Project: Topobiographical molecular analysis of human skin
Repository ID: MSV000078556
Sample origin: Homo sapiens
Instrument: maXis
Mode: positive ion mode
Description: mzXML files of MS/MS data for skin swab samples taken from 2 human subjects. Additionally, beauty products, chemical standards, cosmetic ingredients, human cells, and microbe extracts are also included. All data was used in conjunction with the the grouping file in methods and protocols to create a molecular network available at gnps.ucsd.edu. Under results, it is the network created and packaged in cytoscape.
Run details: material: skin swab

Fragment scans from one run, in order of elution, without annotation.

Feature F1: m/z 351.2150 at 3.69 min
very strong	351.212
medium	349.196
weak	106.077, 123.086, 125.061, 127.110, 139.073, 141.096, 145.102, 157.086, 161.093, 165.125, 167.106, 177.098, 179.103, 183.097, 183.181, 184.099, 188.081, 191.138, 192.141, 195.097, 205.100, 229.079, 253.177, 257.154, 259.168, 263.095, 272.123, 277.104, 278.177, 285.134, 299.200, 307.185, 315.199, 335.186

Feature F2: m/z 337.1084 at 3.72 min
very strong	337.103
strong	335.180
weak	120.080, 139.005, 155.112, 163.078, 173.059, 177.047, 185.121, 214.983, 227.140, 247.090, 249.075, 259.134, 277.106, 295.064, 301.097, 319.207, 320.993, 335.140, 335.223

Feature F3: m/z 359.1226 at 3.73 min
very strong	163.074, 359.121
strong	105.032, 329.102
medium	106.034, 118.082, 123.120, 132.023, 149.058, 151.117, 164.077, 193.059, 205.121, 213.084, 217.078, 223.095, 223.128, 223.169, 225.140, 269.166, 273.118, 289.179, 301.104, 316.029, 330.108, 333.132
weak	127.057, 131.047, 139.069, 153.068, 185.110, 202.074, 207.064, 233.044, 298.082, 340.171

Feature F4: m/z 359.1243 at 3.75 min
very strong	163.074
strong	105.032, 359.123
medium	164.077, 222.125, 325.203
weak	106.035, 111.046, 133.079, 140.076, 153.093, 156.111, 173.125, 183.135, 185.110, 186.109, 187.095, 189.086, 200.072, 201.111, 212.159, 221.051, 231.130, 238.141, 243.177, 247.174, 261.073, 285.094, 288.978, 311.128, 314.673, 321.106, 321.249, 323.224, 327.105, 357.247

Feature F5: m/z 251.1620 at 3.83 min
very strong	251.159
medium	95.049, 105.032, 133.065, 150.980, 155.077, 222.104, 233.038, 233.148
weak	123.042, 137.046, 141.087, 144.982, 155.107, 161.134, 190.118, 195.100, 203.138, 245.146, 249.146

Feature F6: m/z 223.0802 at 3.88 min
very strong	223.081
strong	105.033
medium	160.989, 178.998, 196.057, 197.010, 206.138, 214.075, 215.021
weak	99.047, 106.041, 111.046, 115.005, 123.024, 127.077, 130.075, 135.114, 147.035, 147.072, 167.101, 167.986, 168.993, 192.234, 207.041, 214.124, 217.069, 217.093, 221.077, 221.113

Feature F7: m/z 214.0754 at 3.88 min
very strong	105.033, 195.101
strong	123.045, 196.105
medium	105.065, 105.082, 106.037, 124.040, 133.101, 136.119, 141.097, 147.118, 149.056, 150.062, 160.985, 174.131, 175.147, 176.151, 177.090, 178.094, 178.999, 181.037, 181.118, 190.044, 194.127, 195.155, 197.108, 202.000, 211.069, 212.137, 212.170, 214.077

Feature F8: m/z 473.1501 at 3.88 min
very strong	297.064
strong	179.002, 279.053, 309.148
medium	106.075, 123.078, 145.099, 160.988, 161.991, 171.082, 171.103, 181.010, 182.103, 185.031, 197.009, 198.013, 199.103, 201.048, 202.080, 207.099, 215.020, 217.087, 227.071, 227.092, 233.077, 247.140, 261.109, 278.115, 281.143, 282.111, 298.065, 315.073, 352.681, 378.161, 426.782, 445.148

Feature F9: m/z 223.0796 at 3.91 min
very strong	223.082
strong	205.119
medium	105.012, 105.034, 106.036, 117.002, 125.057, 125.099, 129.018, 150.987, 151.068, 159.044, 159.079, 160.987, 161.991, 165.120, 172.111, 179.000, 179.111, 179.966, 183.086, 191.021, 196.053, 196.088, 197.009, 206.124, 207.134, 211.092, 214.072, 215.025, 215.079, 221.071, 221.154, 221.178

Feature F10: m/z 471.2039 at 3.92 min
very strong	297.064
medium	104.055, 107.047, 109.062, 130.039, 143.054, 172.116, 179.001, 197.011, 207.083, 215.028, 216.086, 218.081, 223.083, 225.104, 261.113, 264.082, 269.117, 275.128, 277.154, 278.178, 279.051, 280.060, 285.154, 287.118, 289.062, 298.066, 309.145, 310.151, 315.070, 376.174, 393.211, 421.195, 432.034, 433.279, 446.111

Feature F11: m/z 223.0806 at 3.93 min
very strong	223.080
strong	105.031
medium	106.037, 115.004, 117.000, 121.095, 128.078, 129.020, 134.106, 149.092, 155.005, 159.033, 160.989, 161.131, 168.990, 178.998, 180.997, 190.072, 196.058, 197.011, 198.012, 199.013, 203.143, 204.094, 205.136, 207.030, 207.136, 208.138, 212.098, 215.024, 220.926, 221.000, 221.151

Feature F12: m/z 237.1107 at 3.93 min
very strong	237.108
strong	105.032, 163.075
medium	95.083, 107.084, 111.081, 121.100, 122.060, 123.075, 125.021, 133.104, 139.024, 139.069, 153.021, 153.048, 160.986, 178.999, 180.102, 181.045, 195.099, 196.057, 197.012, 197.057, 209.069, 212.005, 215.020, 216.094, 219.151, 221.124, 221.151, 223.029, 223.078, 232.080, 234.771, 235.130, 235.168

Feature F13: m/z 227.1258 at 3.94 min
very strong	227.125
medium	103.072, 105.033, 109.099, 116.998, 121.065, 127.072, 149.059, 153.093, 163.032, 169.044, 181.945, 187.022, 193.126, 197.002, 207.090, 209.126, 209.149, 218.126, 225.085
weak	191.140

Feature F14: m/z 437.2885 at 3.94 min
very strong	437.286
strong	435.271
medium	95.081, 102.067, 105.032, 106.040, 117.086, 160.990, 172.111, 177.015, 200.114, 211.149, 223.085, 223.127, 227.056, 227.122, 234.125, 237.106, 243.109, 245.084, 247.080, 253.136, 271.104, 277.088, 303.087, 305.209, 307.952, 320.099, 325.027, 333.276, 342.110, 388.255, 391.156, 414.711, 421.153, 435.233

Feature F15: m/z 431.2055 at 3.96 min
very strong	237.107
medium	105.036, 109.029, 163.075, 197.016, 217.082, 227.119, 236.089, 238.113, 242.207, 255.120, 305.053, 310.112, 333.132, 336.132, 342.128, 342.264, 371.110, 413.218, 415.232, 428.255, 431.209
weak	98.068, 119.089, 127.077, 236.156, 239.114, 269.169, 280.064, 295.093, 311.212, 320.113, 359.245, 367.221, 395.249, 397.264

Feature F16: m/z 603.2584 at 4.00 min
very strong	365.134
medium	261.107, 366.136
weak	135.042, 140.984, 141.066, 146.107, 151.148, 177.091, 178.091, 184.100, 197.122, 211.080, 220.986, 235.156, 236.949, 243.087, 246.109, 262.116, 264.160, 291.152, 318.075, 339.127, 363.178, 365.224, 367.140, 367.283, 391.132, 403.029, 407.178, 425.153, 477.161, 484.157, 539.580, 566.177, 600.531

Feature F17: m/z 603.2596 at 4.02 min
very strong	365.135
strong	366.137
medium	259.092, 261.108, 262.111, 407.169, 418.741
weak	93.071, 95.050, 96.050, 107.083, 133.069, 149.090, 159.116, 160.988, 177.092, 191.070, 216.064, 231.115, 232.138, 233.038, 239.016, 245.144, 250.146, 263.121, 265.099, 266.038, 345.062, 402.099, 410.652, 423.249, 425.141, 433.186, 453.240, 470.255, 488.692

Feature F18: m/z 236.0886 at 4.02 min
very strong	163.074
strong	105.032
medium	117.089, 123.042, 157.086, 160.989, 178.999, 190.014, 196.015, 197.011, 202.063, 214.074, 217.083, 223.079, 224.085, 232.088, 233.078, 236.086
weak	115.113, 145.085, 160.106, 177.088, 193.087, 195.120, 199.061, 211.022, 215.021, 216.026, 218.077, 222.825, 229.084, 234.081

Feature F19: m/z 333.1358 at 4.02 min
very strong	149.059
strong	105.034, 236.086
medium	106.035, 107.089, 109.071, 113.132, 131.093, 133.097, 137.060, 147.031, 150.062, 160.988, 173.135, 179.000, 183.981, 206.001, 208.985, 215.026, 220.061, 223.077, 224.008, 229.113, 235.092, 237.089, 238.088, 243.117, 245.092, 246.097, 254.149, 295.082, 310.039, 315.125, 318.199, 330.679, 331.180

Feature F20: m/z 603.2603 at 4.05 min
very strong	365.135
strong	261.109
medium	262.111, 366.137, 407.165
weak	105.032, 117.065, 181.047, 181.099, 191.106, 199.047, 203.056, 203.989, 215.023, 229.917, 243.056, 245.072, 247.149, 255.085, 257.156, 265.082, 268.971, 289.154, 295.083, 301.186, 331.402, 343.168, 363.177, 365.191, 367.099, 367.141, 368.138, 369.160, 397.829, 425.170, 481.130

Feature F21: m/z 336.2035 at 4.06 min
very strong	215.127, 301.199
strong	101.060, 201.109, 302.204, 319.180
medium	83.976, 105.033, 105.070, 111.040, 129.055, 147.106, 149.058, 150.061, 150.986, 167.068, 184.073, 200.089, 201.001, 202.116, 209.072, 216.128, 227.125, 229.106, 236.085, 237.086, 239.108, 239.974, 245.096, 247.090, 270.015, 274.167, 285.058, 293.041, 301.164, 319.208

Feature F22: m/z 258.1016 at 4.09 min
very strong	163.074, 239.127
strong	105.032
medium	106.038, 117.090, 164.077, 197.010, 217.080, 236.088, 240.128, 241.133, 245.093, 258.100
weak	107.084, 112.990, 123.045, 158.090, 161.942, 165.062, 165.085, 168.087, 197.089, 203.061, 206.088, 210.137, 218.084, 223.080, 225.074, 237.092, 238.085, 245.066, 255.949, 256.183

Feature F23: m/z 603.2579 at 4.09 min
very strong	365.134
strong	261.108, 366.135
medium	105.035, 121.064, 123.084, 129.102, 132.099, 181.053, 227.098, 262.110
weak	91.059, 110.072, 117.067, 143.107, 147.038, 150.097, 171.994, 182.055, 205.123, 206.121, 245.988, 252.166, 266.144, 267.031, 275.158, 309.136, 338.117, 363.202, 366.216, 367.128, 367.249, 421.247, 436.152, 442.937, 496.169

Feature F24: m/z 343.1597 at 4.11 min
very strong	105.033, 163.074
medium	123.079, 164.075, 333.174
weak	99.043, 104.073, 104.966, 106.037, 109.064, 135.074, 137.060, 165.077, 171.116, 173.043, 180.057, 181.088, 183.103, 185.004, 187.030, 191.070, 191.100, 193.120, 198.069, 201.052, 210.082, 211.135, 220.141, 223.080, 244.077, 273.190, 292.201, 309.160, 309.208, 310.207, 326.203

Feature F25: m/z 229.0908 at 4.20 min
very strong	229.089
medium	129.020, 147.031, 183.076, 185.010, 202.065, 203.021, 204.020, 211.096, 211.127, 217.101, 227.161
weak	95.086, 99.080, 109.098, 112.045, 117.935, 121.106, 123.079, 126.088, 133.056, 139.006, 141.019, 144.091, 150.063, 159.039, 174.073, 177.039, 186.956, 191.117, 193.065, 202.976, 212.075, 215.132, 221.029, 222.036

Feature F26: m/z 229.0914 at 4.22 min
very strong	229.088
strong	193.063
medium	95.088, 105.032, 106.040, 109.099, 111.037, 129.052, 131.057, 141.022, 147.028, 149.056, 151.113, 154.983, 174.065, 186.071, 187.022, 189.118, 194.163, 195.077, 196.085, 196.138, 197.010, 199.089, 200.067, 202.067, 203.018, 203.073, 205.138, 205.973, 207.064, 208.096, 209.148, 210.157, 212.098, 227.163

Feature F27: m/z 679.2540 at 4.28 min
very strong	337.103, 365.135
strong	366.137
medium	131.093, 137.066, 143.073, 159.121, 171.119, 183.122, 191.040, 193.122, 204.179, 209.135, 293.182, 309.174, 338.105, 344.157, 345.070, 365.189, 407.243, 422.909, 540.319, 541.970, 580.024, 601.325
weak	139.069, 156.089, 307.188, 322.155, 333.172, 445.185, 478.052, 483.234, 584.801, 600.877, 611.410

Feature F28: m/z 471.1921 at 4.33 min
very strong	261.109, 297.063, 471.190
strong	227.127, 245.136, 279.052
medium	105.034, 125.095, 139.110, 160.988, 165.090, 175.013, 189.112, 195.100, 209.115, 209.153, 217.077, 225.109, 233.075, 246.146, 251.121, 259.169, 262.109, 277.175, 281.139, 283.151, 284.111, 298.069, 329.083, 363.200, 405.162, 434.257, 435.273, 453.245, 468.264, 469.236

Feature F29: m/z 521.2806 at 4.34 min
very strong	395.172
strong	377.161, 396.175
medium	160.989, 179.001, 197.011, 201.077, 215.020, 219.088, 237.095, 261.109, 366.148, 397.173, 413.180, 479.135, 519.325
weak	170.906, 181.056, 183.069, 189.085, 193.076, 229.086, 235.061, 238.103, 238.147, 263.063, 331.214, 344.283, 355.168, 378.166, 399.155, 456.293, 464.123, 466.287, 505.364, 519.295

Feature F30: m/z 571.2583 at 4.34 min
very strong	395.173
strong	377.159
medium	139.071, 149.092, 160.990, 175.069, 179.001, 183.068, 187.095, 197.010, 213.180, 215.024, 219.093, 223.113, 232.150, 249.183, 251.078, 261.115, 325.108, 325.859, 337.106, 355.190, 361.197, 367.252, 378.176, 381.135, 381.172, 396.177, 401.211, 402.778, 422.758, 426.187, 431.275, 527.243, 537.332, 571.257

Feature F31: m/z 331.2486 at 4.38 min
very strong	149.059
strong	105.031, 295.225
medium	95.052, 106.034, 109.102, 113.095, 133.102, 139.110, 143.104, 150.063, 151.094, 155.106, 157.120, 159.121, 173.113, 173.135, 174.120, 183.139, 185.113, 193.115, 201.108, 203.127, 210.122, 223.080, 228.070, 230.089, 236.085, 241.132, 254.099, 277.213, 291.156, 293.211, 311.216, 312.329, 313.254

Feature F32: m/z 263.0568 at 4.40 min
very strong	261.109
medium	111.037, 121.100, 133.099, 180.078, 223.061, 224.055, 227.128, 234.087, 245.128, 254.222, 260.114, 261.224
weak	120.991, 127.077, 130.071, 179.039, 226.053, 227.010, 227.164, 235.089, 236.102, 243.158, 248.151, 263.056

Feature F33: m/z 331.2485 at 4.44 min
very strong	149.059
strong	295.224
medium	105.032, 111.043, 139.110, 141.129, 147.115, 150.059, 155.108, 157.119, 165.126, 169.122, 173.119, 177.089, 177.121, 178.095, 193.119, 236.087, 277.215, 287.860, 293.209, 295.184, 296.231, 311.225
weak	106.037, 111.115, 113.096, 123.045, 139.153, 159.084, 160.990, 175.150, 189.114, 197.127, 241.197, 259.198

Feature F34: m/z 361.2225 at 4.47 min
very strong	163.074
strong	105.033, 143.106, 164.077
medium	106.037, 144.109, 201.110, 202.111, 271.154, 359.181
weak	91.053, 99.045, 107.041, 111.044, 113.096, 191.100, 199.185, 201.159, 204.094, 219.087, 223.083, 233.060, 249.157, 259.108, 264.112, 266.099, 271.209, 283.171, 290.176, 297.067, 311.121, 322.198, 324.192, 339.123, 358.666, 359.257

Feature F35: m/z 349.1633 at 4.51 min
very strong	349.161
strong	333.298, 347.180
medium	111.115, 113.096, 120.078, 141.085, 151.112, 163.078, 177.092, 197.010, 208.081, 217.160, 227.127, 231.040, 232.099, 233.111, 259.047, 269.104, 273.219, 289.184, 293.136, 309.126, 314.264, 329.201, 332.281, 334.171, 341.048, 347.144

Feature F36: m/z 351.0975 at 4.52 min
very strong	351.094
medium	177.091, 349.162, 349.196
weak	99.041, 105.032, 106.036, 121.065, 124.078, 149.056, 154.046, 168.082, 178.088, 179.092, 182.144, 190.175, 199.061, 199.137, 200.019, 206.061, 211.097, 213.087, 221.092, 222.101, 223.104, 227.118, 229.200, 279.064, 284.145, 288.100, 313.211, 316.138, 319.157, 333.207, 335.180, 347.881

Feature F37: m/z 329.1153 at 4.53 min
very strong	149.060, 177.091
strong	105.033, 178.095
medium	114.155, 123.046, 129.048, 135.079, 139.111, 146.988, 149.097, 162.102, 163.071, 169.120, 177.044, 179.119, 183.138, 191.070, 193.156, 195.133, 201.055, 207.079, 209.132, 213.090, 232.999, 234.230, 239.102, 249.097, 257.067, 269.026, 286.282, 293.213, 295.189, 303.284, 309.190, 327.079

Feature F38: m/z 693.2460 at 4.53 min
very strong	351.096
strong	177.091
medium	105.034, 123.079, 128.060, 143.085, 159.980, 178.088, 194.105, 199.064, 205.109, 219.048, 230.964, 233.169, 235.091, 272.162, 277.111, 328.870, 348.282, 349.197, 363.164, 365.137, 379.236, 399.226, 432.239, 437.290, 460.208, 498.670, 499.274, 501.279, 505.039, 536.103, 537.176, 554.361, 600.711, 690.366

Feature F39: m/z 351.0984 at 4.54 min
very strong	351.096
medium	105.033, 177.091, 349.194
weak	105.074, 120.006, 121.100, 130.059, 151.095, 157.101, 159.081, 159.114, 168.007, 169.099, 175.009, 179.098, 189.091, 195.098, 199.056, 213.206, 216.136, 227.233, 243.075, 252.185, 254.121, 257.160, 261.054, 276.258, 277.177, 281.133, 283.100, 294.069, 303.163, 306.214, 314.270, 317.192

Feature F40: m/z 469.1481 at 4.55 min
very strong	469.145
weak	105.030, 105.071, 119.085, 155.102, 159.076, 179.092, 180.084, 183.106, 189.094, 193.068, 195.098, 197.009, 203.067, 208.144, 225.107, 233.075, 255.095, 260.152, 267.138, 269.169, 272.129, 273.101, 275.134, 279.058, 283.144, 297.084, 299.151, 305.164, 312.068, 401.216, 419.258, 436.275, 449.217, 466.241, 467.184
